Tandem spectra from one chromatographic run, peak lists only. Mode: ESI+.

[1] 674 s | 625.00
Ion m/z	98.961	100.076	201.047	276.175	279.094	385.179	443.335	487.362	496.329	496.830	497.332	512.504	591.388	591.891
rel_int	197	188	343	422	366	354	239	149	1000	491	180	189	307	144

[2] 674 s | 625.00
Ion m/z	98.961	100.076	201.046	276.175	279.093	385.178	443.334	487.360	496.328	496.831	497.333	512.502	591.388	591.888
rel_int	188	183	336	384	336	375	230	159	1000	489	159	346	304	140

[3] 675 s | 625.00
Ion m/z	98.961	100.076	201.047	276.174	279.094	385.178	443.335	487.360	496.328	496.831	497.332	512.502	591.387	591.891
rel_int	239	198	400	396	443	447	253	185	1000	456	175	433	302	169

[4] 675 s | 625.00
Ion m/z	98.962	100.076	201.046	276.175	279.094	385.178	443.334	487.360	495.320	496.329	496.830	512.503	591.388	591.890
rel_int	239	195	457	312	443	454	246	184	162	1000	505	486	351	193

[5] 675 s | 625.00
Ion m/z	98.962	100.076	201.047	270.280	276.175	279.094	385.179	443.334	487.361	495.322	496.328	496.831	512.504	591.387
rel_int	257	225	445	218	260	472	480	278	194	218	1000	473	408	334

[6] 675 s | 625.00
Ion m/z	98.962	100.075	201.047	270.279	276.175	279.093	385.178	443.333	487.360	495.320	496.328	496.830	512.505	591.388
rel_int	324	237	543	343	228	489	598	340	221	236	1000	511	368	422

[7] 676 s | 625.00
Ion m/z	98.962	100.076	201.047	270.279	279.094	385.178	443.334	487.360	495.323	496.329	496.830	512.503	591.389	591.889
rel_int	344	329	561	454	582	620	338	228	270	1000	441	263	442	234

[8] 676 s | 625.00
Ion m/z	98.962	100.076	201.046	270.280	279.094	385.178	399.308	443.335	487.359	495.321	496.328	496.829	591.387	591.890
rel_int	408	344	636	568	658	688	236	404	271	321	1000	464	513	258

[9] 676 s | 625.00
Ion m/z	98.961	100.076	124.088	201.047	270.280	279.093	385.178	443.334	487.362	495.322	496.329	496.830	591.388	591.891
rel_int	386	356	244	655	667	660	833	442	298	336	1000	473	542	263

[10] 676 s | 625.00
Ion m/z	98.962	100.076	201.047	270.279	279.094	376.319	385.178	399.308	443.334	487.358	495.323	496.329	496.830	591.388
rel_int	421	373	833	688	786	405	797	325	527	346	420	1000	434	616

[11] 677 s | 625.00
Ion m/z	98.962	100.076	201.047	270.279	279.094	376.318	385.179	443.334	487.361	495.321	496.329	496.831	591.387	620.410
rel_int	545	513	948	611	1000	912	976	551	458	426	920	470	657	417

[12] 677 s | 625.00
Ion m/z	98.962	100.076	201.047	270.280	279.094	376.319	385.179	443.333	495.320	496.327	496.831	591.387	613.400	620.411
rel_int	352	257	510	347	537	1000	529	339	279	591	242	388	240	259

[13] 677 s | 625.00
Ion m/z	98.962	100.076	201.047	279.094	376.318	377.320	385.178	443.334	487.360	495.321	496.327	591.388	613.402	620.409
rel_int	226	209	383	416	1000	203	323	221	160	198	294	304	191	180

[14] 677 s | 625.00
Ion m/z	98.962	100.076	201.046	279.094	376.319	377.322	385.179	399.308	443.333	495.320	496.329	591.388	613.402	620.410
rel_int	184	166	297	334	1000	209	247	141	177	156	247	240	170	177

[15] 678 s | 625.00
Ion m/z	98.962	100.076	201.047	279.094	376.318	377.321	385.178	443.333	495.319	496.328	591.389	591.891	613.401	620.409
rel_int	163	167	301	331	1000	221	223	201	150	210	246	122	166	181

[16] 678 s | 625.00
Ion m/z	98.961	100.076	201.046	279.094	376.318	377.322	385.178	443.332	495.321	496.327	591.389	591.889	613.401	620.409
rel_int	190	162	329	336	1000	190	204	162	144	193	263	150	181	215

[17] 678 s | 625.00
Ion m/z	98.962	100.076	201.046	278.101	279.094	376.318	377.323	385.179	443.334	496.328	591.388	613.400	620.411	620.911
rel_int	248	214	368	186	427	1000	220	236	229	184	351	272	286	184

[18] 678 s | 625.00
Ion m/z	98.962	100.076	201.047	278.100	279.094	376.319	385.179	443.334	496.328	591.389	591.889	613.402	620.409	620.910
rel_int	317	282	528	296	621	1000	308	352	270	459	254	456	442	268

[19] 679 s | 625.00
Ion m/z	98.961	100.076	201.046	278.099	279.095	376.318	385.178	443.333	591.387	591.891	613.403	613.902	620.410	620.911
rel_int	447	450	825	453	878	1000	414	525	777	460	729	398	796	437

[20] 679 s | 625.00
Ion m/z	98.962	100.076	201.047	278.101	279.094	376.318	443.333	569.375	591.387	591.890	613.401	613.902	620.410	620.910
rel_int	499	544	984	600	934	602	553	493	1000	594	860	438	936	575

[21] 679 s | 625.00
Ion m/z	98.962	100.076	201.046	278.100	279.095	385.179	443.334	569.375	591.387	591.890	613.401	613.902	620.410	620.910
rel_int	504	459	818	498	1000	401	557	483	994	532	795	482	931	516

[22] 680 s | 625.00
Ion m/z	98.961	100.076	201.047	278.101	279.094	443.334	569.374	591.389	591.890	613.400	613.903	620.410	620.911	621.413
rel_int	468	457	820	370	857	484	575	1000	539	761	517	949	631	376

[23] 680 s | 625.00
Ion m/z	98.962	100.076	201.046	279.093	369.298	376.319	443.333	569.376	591.388	591.892	613.402	613.904	620.410	620.912
rel_int	427	429	820	859	378	506	500	651	1000	498	845	446	955	614

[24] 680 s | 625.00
Ion m/z	98.962	100.076	201.047	279.093	369.298	376.319	443.333	569.376	591.388	591.890	613.402	613.905	620.410	620.912
rel_int	433	367	697	752	510	802	411	617	917	524	765	491	1000	625

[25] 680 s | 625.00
Ion m/z	98.962	201.047	279.094	369.298	376.319	413.325	443.334	569.376	569.878	591.390	591.891	613.401	620.410	620.912
rel_int	344	515	544	609	1000	324	313	605	301	787	415	546	841	539

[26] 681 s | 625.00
Ion m/z	201.047	279.094	369.298	376.319	413.323	443.334	569.375	569.879	591.389	591.890	613.402	613.903	620.409	620.910
rel_int	419	521	578	1000	350	246	403	261	486	294	413	267	647	363

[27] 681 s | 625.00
Ion m/z	98.962	201.047	279.094	369.298	376.318	413.324	457.350	569.374	569.876	591.389	591.890	613.400	620.410	620.912
rel_int	220	374	396	613	1000	483	274	384	218	501	282	371	594	360

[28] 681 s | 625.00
Ion m/z	201.047	279.095	369.298	376.319	413.323	457.349	501.376	569.376	569.879	591.388	591.890	613.401	620.410	620.909
rel_int	350	366	691	1000	686	394	259	401	242	476	254	312	559	322

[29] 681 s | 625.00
Ion m/z	201.047	279.095	369.298	376.318	413.323	457.349	501.377	545.403	569.375	569.877	591.388	613.401	620.408	620.910
rel_int	365	424	757	1000	998	708	401	264	462	277	457	334	675	410

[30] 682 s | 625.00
Ion m/z	201.046	279.095	369.297	376.318	413.323	457.350	501.376	545.401	569.375	569.877	591.388	613.400	620.409	620.911
rel_int	285	343	644	613	1000	792	453	276	416	240	365	239	544	339

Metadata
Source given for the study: cover crops
Run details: setting: hydroponic; method: UPLC T3 column, positive mode, Q-TOF DIA; material: root exudate
Title: CoverCrop RootExudates LCMS/MS DIA
Repository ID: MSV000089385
